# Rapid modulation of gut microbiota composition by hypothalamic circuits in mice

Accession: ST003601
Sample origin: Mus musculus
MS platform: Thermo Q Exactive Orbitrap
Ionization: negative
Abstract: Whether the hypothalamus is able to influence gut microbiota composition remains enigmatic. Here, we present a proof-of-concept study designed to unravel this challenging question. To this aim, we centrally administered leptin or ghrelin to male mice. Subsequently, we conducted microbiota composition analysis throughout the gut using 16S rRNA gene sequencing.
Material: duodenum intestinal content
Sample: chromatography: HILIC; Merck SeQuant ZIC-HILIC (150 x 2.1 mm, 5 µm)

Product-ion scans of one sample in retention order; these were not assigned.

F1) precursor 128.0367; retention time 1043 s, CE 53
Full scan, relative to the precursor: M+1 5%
over 50%: m/z 128.0367
5 to 20%: m/z 56.7756 60.4670 68.5689 69.8578 91.5025 91.9906 121.9591

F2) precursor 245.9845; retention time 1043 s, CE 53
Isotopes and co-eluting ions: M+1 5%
over 50%: m/z 61.9883

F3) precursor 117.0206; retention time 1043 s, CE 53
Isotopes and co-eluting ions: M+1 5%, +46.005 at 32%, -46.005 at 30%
over 50%: m/z 73.0297
5 to 20%: m/z 50.3017 59.7756 70.4024 71.2634 77.9938 86.6132 90.6143 93.7714 102.4369

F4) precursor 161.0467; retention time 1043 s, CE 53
over 50%: m/z 50.3634 55.6734 69.2097 74.3088 91.9907 125.9994 129.1962 129.2061 151.5759

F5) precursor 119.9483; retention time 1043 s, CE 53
over 50%: m/z 61.9883
5 to 20%: m/z 56.7376 60.0762 71.7684

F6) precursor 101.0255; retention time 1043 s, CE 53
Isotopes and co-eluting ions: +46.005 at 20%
over 50%: m/z 52.3752 54.1336 54.3168 57.2976 57.7881 72.9183 91.9925

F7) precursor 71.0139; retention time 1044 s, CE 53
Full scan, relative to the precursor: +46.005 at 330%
over 50%: m/z 71.0140
5 to 20%: m/z 52.8917

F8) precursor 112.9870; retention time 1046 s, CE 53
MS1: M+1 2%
over 50%: m/z 68.9958
up to 5%: m/z 112.9875

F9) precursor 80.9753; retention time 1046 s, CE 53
over 50%: m/z 54.2530 58.6004

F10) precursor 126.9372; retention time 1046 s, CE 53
over 50%: m/z 82.9467
5 to 20%: m/z 62.6252 98.9237 120.6299

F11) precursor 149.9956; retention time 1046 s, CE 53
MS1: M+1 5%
over 50%: m/z 91.9917
20 to 50%: m/z 55.6852 55.8241 57.2204 57.8169 83.4331 117.8837

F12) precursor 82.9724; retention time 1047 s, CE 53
over 50%: m/z 60.1762 71.8745 74.6178

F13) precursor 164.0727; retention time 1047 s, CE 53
over 50%: m/z 60.2641 63.5473 64.7698 72.0096 91.9932 96.6876 152.3778

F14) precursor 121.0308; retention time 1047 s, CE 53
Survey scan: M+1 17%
over 50%: m/z 121.0307
20 to 50%: m/z 80.7721

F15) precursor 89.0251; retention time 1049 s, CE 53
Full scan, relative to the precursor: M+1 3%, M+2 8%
over 50%: m/z 89.0252
up to 5%: m/z 67.0550 71.0140 81.9952 87.0096

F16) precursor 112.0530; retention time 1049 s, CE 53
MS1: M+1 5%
over 50%: m/z 112.0531
up to 5%: m/z 54.9989 59.9555 65.9956

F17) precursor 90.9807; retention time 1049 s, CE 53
over 50%: m/z 51.3077 57.0853 70.1628 74.7218

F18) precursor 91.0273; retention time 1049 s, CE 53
over 50%: m/z 75.7802 79.1858

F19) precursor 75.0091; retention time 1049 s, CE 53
over 50%: m/z 75.0091
5 to 20%: m/z 53.0803 53.8646 56.5733

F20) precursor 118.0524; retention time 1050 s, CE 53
over 50%: m/z 72.0094 74.0252
20 to 50%: m/z 52.9405 73.6958

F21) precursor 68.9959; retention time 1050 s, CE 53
over 50%: m/z 51.4306 58.3091 62.8614 66.5679

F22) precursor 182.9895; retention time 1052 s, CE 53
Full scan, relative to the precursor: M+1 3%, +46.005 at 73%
over 50%: m/z 68.9959
20 to 50%: m/z 112.9871

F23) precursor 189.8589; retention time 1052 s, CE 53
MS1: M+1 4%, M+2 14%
over 50%: m/z 61.9883 143.8664
20 to 50%: m/z 91.9916 161.8773
5 to 20%: m/z 62.9825 69.0533 135.8598 153.9217 162.1507 189.8598
up to 5%: m/z 52.0295

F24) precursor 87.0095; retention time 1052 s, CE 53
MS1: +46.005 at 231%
over 50%: m/z 58.0828 73.8100 87.0096

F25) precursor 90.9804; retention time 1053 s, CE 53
over 50%: m/z 53.8706 62.2088 62.3882 63.4980 72.6691

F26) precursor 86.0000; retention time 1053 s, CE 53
over 50%: m/z 86.0005
20 to 50%: m/z 50.4862 59.1822 63.9603 67.0061 81.5141

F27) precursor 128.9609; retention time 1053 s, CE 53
over 50%: m/z 84.9437
20 to 50%: m/z 102.0411
5 to 20%: m/z 50.1351 55.1472 70.7990 84.8437

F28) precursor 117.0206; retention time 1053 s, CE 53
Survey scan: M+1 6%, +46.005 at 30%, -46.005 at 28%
over 50%: m/z 82.6396 82.7548 83.2797 91.9902 105.1804 110.3381
20 to 50%: m/z 50.8206 56.6047 59.0137 93.8834

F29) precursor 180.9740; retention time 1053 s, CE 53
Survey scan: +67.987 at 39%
over 50%: m/z 91.9905
20 to 50%: m/z 64.9453 75.0543 105.5481

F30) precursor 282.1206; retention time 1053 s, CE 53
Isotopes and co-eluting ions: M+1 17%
over 50%: m/z 91.9900 138.0699 161.8904 176.0495 188.8931 216.8595 217.1605
20 to 50%: m/z 61.9883

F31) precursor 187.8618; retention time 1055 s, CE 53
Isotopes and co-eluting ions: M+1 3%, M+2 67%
over 50%: m/z 61.9884 141.8696
20 to 50%: m/z 159.8801
5 to 20%: m/z 91.9885 187.8629
up to 5%: m/z 130.0146 145.9684 167.0575

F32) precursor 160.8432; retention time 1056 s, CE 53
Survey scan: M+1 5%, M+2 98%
over 50%: m/z 160.8434
5 to 20%: m/z 64.8902 73.0299 91.9931 110.9951

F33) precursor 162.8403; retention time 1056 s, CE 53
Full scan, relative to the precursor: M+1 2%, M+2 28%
over 50%: m/z 162.8406
20 to 50%: m/z 61.9883
5 to 20%: m/z 91.9876 91.9927 112.9966 154.8885

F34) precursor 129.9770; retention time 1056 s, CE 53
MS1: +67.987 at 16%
over 50%: m/z 61.9884
5 to 20%: m/z 80.7946 91.9907
up to 5%: m/z 63.5042 76.6391 101.1737 109.5949 110.3356 119.7333

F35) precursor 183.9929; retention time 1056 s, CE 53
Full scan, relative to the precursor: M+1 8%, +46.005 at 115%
over 50%: m/z 68.9958 69.9993
5 to 20%: m/z 63.0529 91.9910 112.0590 113.9900 130.0125

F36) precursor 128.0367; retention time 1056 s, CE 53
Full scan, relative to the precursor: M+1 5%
over 50%: m/z 84.9438
20 to 50%: m/z 63.6556 84.3611 91.9920
5 to 20%: m/z 51.2397 51.4989 52.2750 74.5359

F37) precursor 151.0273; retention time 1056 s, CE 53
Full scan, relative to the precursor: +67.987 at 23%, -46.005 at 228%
over 50%: m/z 58.9187 59.5648 63.4600 65.3023 67.9382 71.4604 77.7993 97.6592 144.1300

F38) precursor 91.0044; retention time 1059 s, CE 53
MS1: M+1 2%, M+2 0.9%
over 50%: m/z 53.9052 54.8296 81.6826

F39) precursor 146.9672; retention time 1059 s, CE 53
over 50%: m/z 61.9883

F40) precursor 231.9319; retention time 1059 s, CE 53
over 50%: m/z 99.9273
20 to 50%: m/z 61.9886 98.1320 115.0193 122.8568
5 to 20%: m/z 53.0717 72.8763

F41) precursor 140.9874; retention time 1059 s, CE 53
over 50%: m/z 52.8818 59.2571 75.5266 78.1276 86.3638 102.4042 115.8281

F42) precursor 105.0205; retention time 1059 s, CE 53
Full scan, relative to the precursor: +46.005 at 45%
over 50%: m/z 59.0139
5 to 20%: m/z 51.2801 51.4891 67.3407 69.5223 75.1980 78.8544 79.7446 81.1996 91.9904 92.9142

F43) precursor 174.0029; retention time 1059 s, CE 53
over 50%: m/z 61.9883
5 to 20%: m/z 51.1927 61.8493 74.1212 86.6521 99.0279 109.1330 141.3712

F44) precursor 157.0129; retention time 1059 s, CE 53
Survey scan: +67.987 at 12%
over 50%: m/z 59.1496 63.4341 74.3697 89.0255 100.4785 124.8738

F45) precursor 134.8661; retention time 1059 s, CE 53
over 50%: m/z 92.0264 134.8667
20 to 50%: m/z 65.0146 89.0251
5 to 20%: m/z 66.0099 91.9906

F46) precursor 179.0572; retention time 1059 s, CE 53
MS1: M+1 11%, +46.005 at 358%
over 50%: m/z 50.2257 51.8133 54.3092 58.0703 59.0137 59.7333 83.7300 98.1605 129.7763 142.8411

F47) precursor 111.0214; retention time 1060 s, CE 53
over 50%: m/z 77.9176 78.0838 81.8718 91.9923 101.9110

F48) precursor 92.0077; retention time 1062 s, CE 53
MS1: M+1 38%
over 50%: m/z 51.9488 53.6955 63.3771 64.5678 76.4474 83.1862 85.7899

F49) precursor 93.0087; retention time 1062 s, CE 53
over 50%: m/z 65.0147 67.9294

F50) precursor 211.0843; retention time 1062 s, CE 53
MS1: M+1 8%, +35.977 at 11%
over 50%: m/z 68.9959 74.0249 91.9897 93.0465 195.1422 197.8372

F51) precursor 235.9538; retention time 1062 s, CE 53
over 50%: m/z 61.9883
5 to 20%: m/z 77.0461 85.1118 91.9936 158.0272
